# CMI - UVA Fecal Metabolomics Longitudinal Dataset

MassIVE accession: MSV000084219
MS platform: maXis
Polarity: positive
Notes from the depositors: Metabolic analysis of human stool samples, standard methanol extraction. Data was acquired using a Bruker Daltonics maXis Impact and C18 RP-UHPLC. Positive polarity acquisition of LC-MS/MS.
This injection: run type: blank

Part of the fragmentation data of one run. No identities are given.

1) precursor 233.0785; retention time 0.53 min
- 84.959   61%
- 100.931   6%
- 100.967   10%
- 105.034   10%
- 108.083   7%
- 109.937   6%
- 113.965   5%
- 117.003   6%
- 119.000   4%
- 122.974   7%
- 125.984   16%
- 135.088   5%
- 141.962   7%
- 143.995   26%
- 144.959   13%
- 145.020   6%
- 146.969   5%
- 147.001   7%
- 149.009   5%
- 150.954   5%
- 151.075   6%
- 157.988   5%
- 160.032   5%
- 161.012   5%
- 162.963   11%
- 163.027   6%
- 170.057   4%
- 183.909   6%
- 186.936   5%
- 187.023   4%
- 208.966   12%
- 209.015   7%
- 217.139   7%
- 229.937   6%
- 230.045   8%
- 233.082   100%

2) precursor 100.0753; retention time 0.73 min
- 97.029   10%
- 98.411   4%
- 100.075   100%

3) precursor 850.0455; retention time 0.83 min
- 146.968   5%
- 166.959   5%
- 167.934   10%
- 170.992   4%
- 185.954   6%
- 207.914   5%
- 225.928   8%
- 227.927   11%
- 228.913   4%
- 232.923   9%
- 233.073   5%
- 235.965   5%
- 245.932   15%
- 246.917   5%
- 247.007   5%
- 247.931   4%
- 248.915   12%
- 248.995   4%
- 256.947   5%
- 270.916   5%
- 307.186   4%
- 317.932   5%
- 353.017   4%
- 392.718   6%
- 426.841   7%
- 434.847   5%
- 451.948   5%
- 543.952   4%
- 564.982   5%
- 675.985   7%
- 808.007   100%
- 809.007   28%
- 850.058   6%

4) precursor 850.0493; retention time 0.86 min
- 111.976   6%
- 123.975   4%
- 149.944   5%
- 155.980   5%
- 168.958   5%
- 197.013   5%
- 225.930   4%
- 226.987   4%
- 227.908   5%
- 228.912   4%
- 229.915   5%
- 232.920   4%
- 233.918   4%
- 235.970   6%
- 243.940   5%
- 244.922   4%
- 245.933   10%
- 248.915   11%
- 277.940   8%
- 297.925   6%
- 358.942   5%
- 371.902   5%
- 478.882   6%
- 543.970   17%
- 564.971   5%
- 605.021   5%
- 622.008   5%
- 655.971   9%
- 663.848   8%
- 675.980   7%
- 693.998   5%
- 694.576   6%
- 720.209   5%
- 807.996   100%
- 809.018   6%
- 850.048   18%

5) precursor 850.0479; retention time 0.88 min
- 116.931   4%
- 197.957   6%
- 210.916   5%
- 212.912   11%
- 227.924   4%
- 228.908   5%
- 248.914   6%
- 297.930   4%
- 299.930   5%
- 319.931   13%
- 359.946   5%
- 583.973   4%
- 675.979   11%
- 807.999   100%
- 808.988   10%
- 850.057   17%

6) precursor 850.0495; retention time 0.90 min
- 151.986   5%
- 175.986   5%
- 183.950   5%
- 202.922   4%
- 212.914   5%
- 216.958   5%
- 227.926   6%
- 228.914   8%
- 236.958   9%
- 243.940   6%
- 244.918   5%
- 246.923   9%
- 269.943   4%
- 322.931   4%
- 325.835   4%
- 328.049   5%
- 431.944   5%
- 451.980   7%
- 457.329   5%
- 493.955   4%
- 523.946   5%
- 563.872   5%
- 563.966   5%
- 596.871   4%
- 655.977   6%
- 665.853   5%
- 668.923   4%
- 675.982   6%
- 693.993   4%
- 713.143   4%
- 807.917   11%
- 808.004   100%
- 808.856   4%
- 809.009   33%

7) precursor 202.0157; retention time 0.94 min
- 74.974   15%
- 84.959   100%
- 97.968   42%
- 98.970   13%
- 100.932   12%
- 102.946   12%
- 105.067   11%
- 105.933   18%
- 107.087   13%
- 107.949   11%
- 113.056   13%
- 113.963   14%
- 115.965   12%
- 118.940   26%
- 126.949   5%
- 129.956   13%
- 137.955   9%
- 139.072   9%
- 141.961   48%
- 157.037   6%
- 159.971   64%
- 160.965   8%
- 169.087   12%
- 173.016   13%
- 173.049   14%
- 186.018   10%

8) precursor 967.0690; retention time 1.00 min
- 142.075   4%
- 154.075   6%
- 166.028   4%
- 175.991   5%
- 228.907   6%
- 229.924   12%
- 238.887   6%
- 238.954   7%
- 250.989   5%
- 266.930   7%
- 319.933   5%
- 332.951   5%
- 461.741   6%
- 465.850   7%
- 473.962   5%
- 491.989   9%
- 565.967   6%
- 566.961   7%
- 583.599   9%
- 627.764   4%
- 648.303   6%
- 659.754   6%
- 677.989   10%
- 707.948   7%
- 774.336   5%
- 789.998   8%
- 790.998   5%
- 803.863   8%
- 808.855   5%
- 829.900   4%
- 832.809   4%
- 873.093   9%
- 922.010   100%
- 923.019   20%

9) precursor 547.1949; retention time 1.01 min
- 102.937   7%
- 153.016   6%
- 157.083   6%
- 188.075   13%
- 197.011   5%
- 204.853   6%
- 229.930   9%
- 233.086   8%
- 234.091   10%
- 239.035   8%
- 249.951   7%
- 252.930   11%
- 255.026   8%
- 337.104   100%
- 338.109   10%
- 339.107   9%
- 341.227   7%
- 371.056   8%
- 377.007   10%
- 439.131   6%
- 441.036   7%
- 459.216   8%
- 459.447   14%
- 475.392   6%
- 537.000   10%

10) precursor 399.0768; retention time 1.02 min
- 98.978   16%
- 105.033   13%
- 123.010   11%
- 147.977   11%
- 149.059   24%
- 155.010   14%
- 155.981   13%
- 160.034   11%
- 160.988   17%
- 166.958   14%
- 181.920   11%
- 182.993   12%
- 197.016   22%
- 202.976   16%
- 207.877   13%
- 215.023   28%
- 216.844   7%
- 217.027   15%
- 236.874   8%
- 250.799   11%
- 255.032   17%
- 255.131   24%
- 282.964   11%
- 284.027   9%
- 287.064   11%
- 307.045   16%
- 308.907   19%
- 313.206   9%
- 335.045   7%
- 335.131   6%
- 337.041   13%
- 337.105   75%
- 345.219   10%
- 357.213   13%
- 371.001   9%
- 399.079   100%

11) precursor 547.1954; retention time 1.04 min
- 102.945   9%
- 139.880   8%
- 146.862   11%
- 233.079   17%
- 237.116   7%
- 239.092   9%
- 261.936   7%
- 291.950   7%
- 293.178   6%
- 306.976   6%
- 310.998   9%
- 314.887   7%
- 328.974   7%
- 329.099   9%
- 337.108   100%
- 337.664   4%
- 337.993   5%
- 338.108   24%
- 365.136   9%
- 383.016   6%
- 391.957   5%
- 430.019   8%

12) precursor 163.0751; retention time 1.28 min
- 76.982   13%
- 84.959   99%
- 86.955   6%
- 105.004   7%
- 105.034   100%
- 107.059   9%
- 113.959   6%
- 114.966   10%
- 116.938   5%
- 118.943   8%
- 120.980   7%
- 127.077   11%
- 136.951   5%
- 138.988   7%
- 144.959   5%
- 144.992   7%
- 147.020   5%
- 163.073   75%
